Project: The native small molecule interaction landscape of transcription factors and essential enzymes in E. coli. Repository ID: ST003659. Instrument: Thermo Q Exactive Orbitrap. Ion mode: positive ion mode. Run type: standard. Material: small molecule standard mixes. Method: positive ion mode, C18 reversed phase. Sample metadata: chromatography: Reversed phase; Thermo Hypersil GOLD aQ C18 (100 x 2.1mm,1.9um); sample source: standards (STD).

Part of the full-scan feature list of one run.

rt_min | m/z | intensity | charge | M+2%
7.73 | 513.232 | 5.4e4 | - | -
7.73 | 381.188 | 4.5e4 | - | -
7.75 | 221.084 | 2.4e5 | - | -
7.75 | 369.122 | 2.1e5 | - | -
7.75 | 239.095 | 1.6e5 | - | -
7.75 | 295.103 | 1.1e5 | - | -
7.75 | 443.140 | 9.8e4 | - | -
7.75 | 449.361 | 8.8e4 | - | -
7.75 | 729.605 | 4.8e4 | - | -
7.75 | 282.221 | 4.7e4 | - | -
7.75 | 357.318 | 4.4e4 | - | -
7.77 | 619.527 | 3.0e5 | 1 | -
7.77 | 675.590 | 6.5e4 | - | -
7.77 | 698.499 | 6.5e4 | - | -
7.77 | 281.051 | 5.7e4 | - | -
7.77 | 191.143 | 4.7e4 | - | -
7.78 | 270.315 | 2.2e5 | - | -
7.78 | 607.391 | 1.8e5 | 1 | -
7.78 | 573.520 | 6.3e4 | - | -
7.78 | 795.653 | 5.7e4 | - | -
7.78 | 379.282 | 5.0e4 | - | -
7.78 | 251.164 | 4.5e4 | - | -
7.80 | 614.572 | 6.8e4 | - | -
7.80 | 275.164 | 4.3e4 | - | -
7.82 | 658.292 | 9.3e4 | - | -
7.82 | 541.537 | 6.5e4 | - | -
7.82 | 283.175 | 6.2e4 | - | -
7.82 | 335.255 | 6.0e4 | - | -
7.82 | 269.283 | 5.0e4 | - | -
7.84 | 209.190 | 5.1e4 | - | -
7.84 | 341.158 | 5.0e4 | - | -
7.84 | 291.273 | 4.8e4 | - | -
7.84 | 339.177 | 4.7e4 | - | -
7.84 | 714.504 | 4.4e4 | - | -
7.85 | 760.232 | 2.0e5 | - | -
7.85 | 677.334 | 1.9e5 | - | -
7.85 | 617.548 | 1.2e5 | 1 | -
7.85 | 368.388 | 7.6e4 | - | -
7.85 | 323.183 | 5.0e4 | - | -
7.85 | 155.106 | 4.6e4 | - | -
7.85 | 179.143 | 4.5e4 | - | -
7.85 | 309.240 | 4.3e4 | - | -
7.85 | 311.220 | 4.1e4 | - | -
7.87 | 894.754 | 2.5e5 | - | -
7.87 | 900.713 | 1.6e5 | 1 | -
7.87 | 540.533 | 1.6e5 | - | -
7.87 | 526.482 | 5.5e4 | - | -
7.87 | 285.279 | 5.1e4 | - | -
7.89 | 643.372 | 1.8e5 | 1 | -
7.89 | 505.423 | 9.1e4 | - | -
7.89 | 607.576 | 8.5e4 | - | -
7.89 | 367.357 | 6.8e4 | - | -
7.89 | 171.138 | 6.1e4 | - | -
7.89 | 309.168 | 5.8e4 | - | -
7.89 | 323.220 | 5.7e4 | - | -
7.89 | 341.267 | 5.6e4 | - | -
7.89 | 877.728 | 5.5e4 | - | -
7.89 | 896.761 | 5.4e4 | - | -
7.89 | 245.230 | 5.1e4 | - | -
7.89 | 349.347 | 4.3e4 | - | -
7.90 | 609.556 | 2.0e5 | 1 | -
7.90 | 521.529 | 1.5e5 | 1 | -
7.90 | 623.386 | 9.7e4 | - | -
7.90 | 465.392 | 6.6e4 | - | -
7.90 | 591.569 | 6.3e4 | - | -
7.92 | 631.537 | 1.1e5 | - | -
7.92 | 319.224 | 5.7e4 | - | -
7.92 | 218.868 | 5.1e4 | - | -
7.94 | 899.709 | 2.6e5 | - | -
7.94 | 895.758 | 1.5e5 | - | -
7.94 | 372.347 | 1.5e5 | - | -
7.94 | 595.586 | 6.4e4 | - | -
7.94 | 512.504 | 5.3e4 | - | -
7.94 | 163.075 | 5.0e4 | - | -
7.94 | 282.221 | 4.9e4 | - | -
7.94 | 283.299 | 4.9e4 | - | -
7.94 | 247.241 | 4.8e4 | - | -
7.95 | 331.320 | 2.6e5 | - | -
7.95 | 371.334 | 1.6e5 | - | -
7.95 | 259.245 | 9.7e4 | - | -
7.95 | 280.162 | 4.7e4 | - | -
7.95 | 183.138 | 4.5e4 | - | -
7.97 | 193.131 | 5.5e4 | - | -
7.97 | 267.232 | 4.9e4 | - | -
7.97 | 638.308 | 4.6e4 | - | -
7.97 | 253.105 | 4.1e4 | - | -
8.01 | 544.457 | 8.2e4 | - | -
8.01 | 658.509 | 5.5e4 | - | -
8.02 | 312.326 | 4.2e4 | - | -
8.04 | 395.273 | 6.1e4 | - | -
8.04 | 307.188 | 5.4e4 | - | -
8.04 | 714.249 | 5.0e4 | - | -
8.04 | 193.159 | 4.4e4 | - | -
8.06 | 418.174 | 7.2e4 | - | -
8.06 | 250.188 | 5.3e4 | - | -
8.06 | 223.205 | 4.7e4 | - | -
8.07 | 211.094 | 6.1e4 | - | -
8.07 | 235.133 | 6.0e4 | - | -
8.07 | 191.179 | 5.9e4 | - | -
8.09 | 483.286 | 2.9e5 | 1 | -
8.09 | 554.561 | 1.7e5 | - | -
8.09 | 582.593 | 1.6e5 | 1 | -
8.09 | 254.247 | 1.2e5 | - | -
8.09 | 567.554 | 1.1e5 | - | -
8.09 | 205.195 | 9.4e4 | - | -
8.09 | 681.622 | 9.4e4 | - | -
8.09 | 304.261 | 6.3e4 | - | -
8.09 | 357.317 | 5.4e4 | - | -
8.09 | 169.047 | 5.4e4 | - | -
8.09 | 357.208 | 5.1e4 | - | -
8.09 | 191.107 | 5.1e4 | - | -
8.09 | 167.143 | 4.8e4 | - | -
8.09 | 365.168 | 4.5e4 | - | -
8.11 | 227.106 | 2.6e5 | - | -
8.11 | 253.122 | 2.4e5 | - | -
8.11 | 187.075 | 2.4e5 | - | -
8.11 | 331.329 | 2.2e5 | - | -
8.11 | 462.336 | 1.8e5 | 1 | -
8.11 | 545.235 | 1.7e5 | - | -
8.11 | 629.191 | 1.5e5 | - | -
8.11 | 389.247 | 1.3e5 | - | -
8.11 | 295.169 | 1.2e5 | - | -
8.11 | 461.305 | 9.3e4 | - | -
8.11 | 309.184 | 8.7e4 | - | -
8.11 | 513.269 | 8.4e4 | - | -
8.11 | 213.091 | 8.3e4 | - | -
8.11 | 241.122 | 7.7e4 | - | -
8.11 | 519.439 | 7.3e4 | - | -
8.11 | 443.293 | 7.1e4 | - | -
8.11 | 277.215 | 6.6e4 | - | -
8.11 | 631.564 | 6.6e4 | - | -
8.11 | 343.507 | 6.4e4 | - | -
8.11 | 332.322 | 6.0e4 | - | -
8.11 | 334.170 | 6.0e4 | - | -
8.11 | 347.183 | 5.5e4 | - | -
8.11 | 267.138 | 5.1e4 | - | -
8.11 | 875.874 | 5.1e4 | - | -
8.11 | 291.273 | 5.0e4 | - | -
8.11 | 265.105 | 5.0e4 | - | -
8.11 | 207.174 | 4.9e4 | - | -
8.11 | 321.131 | 4.8e4 | - | -
8.11 | 335.219 | 4.6e4 | - | -
8.11 | 269.174 | 4.6e4 | - | -
8.11 | 290.962 | 4.5e4 | - | -
8.11 | 309.240 | 4.3e4 | - | -
8.13 | 651.629 | 6.6e4 | - | -
8.13 | 269.211 | 5.2e4 | - | -
8.13 | 413.344 | 4.8e4 | - | -
8.13 | 245.078 | 4.8e4 | - | -
8.13 | 367.209 | 4.3e4 | - | -
8.14 | 645.579 | 1.5e5 | 1 | -
8.14 | 221.084 | 5.4e4 | - | -
8.14 | 479.482 | 5.0e4 | - | -
8.18 | 327.326 | 9.5e4 | - | -
8.18 | 683.349 | 9.2e4 | - | -
8.18 | 265.216 | 5.4e4 | - | -
8.18 | 353.157 | 4.3e4 | - | -
8.19 | 737.574 | 6.0e4 | - | -
8.21 | 269.137 | 5.6e4 | - | -
8.21 | 253.180 | 5.0e4 | - | -
8.26 | 394.265 | 2.0e5 | - | -
8.26 | 710.285 | 1.7e5 | - | -
8.26 | 158.964 | 9.8e4 | - | -
8.26 | 393.258 | 6.8e4 | - | -
8.26 | 325.272 | 6.5e4 | - | -
8.26 | 327.271 | 6.5e4 | - | -
8.26 | 221.153 | 5.7e4 | - | -
8.26 | 353.340 | 5.7e4 | - | -
8.28 | 369.351 | 1.6e5 | - | -
8.28 | 748.539 | 1.2e5 | - | -
8.28 | 441.266 | 8.3e4 | - | -
8.28 | 477.390 | 7.9e4 | - | -
8.28 | 217.983 | 7.6e4 | - | -
8.28 | 782.644 | 7.0e4 | - | -
8.28 | 336.122 | 6.3e4 | - | -
8.28 | 357.318 | 6.2e4 | - | -
8.28 | 181.158 | 5.7e4 | - | -
8.28 | 874.967 | 4.7e4 | - | -
8.28 | 275.163 | 4.1e4 | - | -
8.29 | 677.466 | 2.6e5 | 1 | -
8.29 | 383.140 | 2.5e5 | - | -
8.29 | 701.410 | 2.1e5 | 1 | -
8.29 | 741.464 | 1.9e5 | - | -
8.29 | 767.375 | 1.5e5 | - | -
8.29 | 754.618 | 1.3e5 | 1 | -
8.29 | 803.445 | 1.3e5 | - | -
8.29 | 251.046 | 1.3e5 | - | -
8.29 | 769.585 | 1.1e5 | - | -
8.29 | 743.394 | 9.9e4 | - | -
8.29 | 670.410 | 9.5e4 | - | -
8.29 | 732.616 | 8.6e4 | - | -
8.29 | 753.349 | 8.4e4 | - | -
8.29 | 761.383 | 8.3e4 | - | -
8.29 | 776.423 | 7.9e4 | - | -
8.29 | 655.648 | 7.8e4 | - | -
8.29 | 535.519 | 7.4e4 | - | -
8.29 | 291.193 | 7.3e4 | - | -
8.29 | 768.634 | 7.3e4 | - | -
8.29 | 728.603 | 7.1e4 | - | -
8.29 | 902.998 | 7.0e4 | - | -
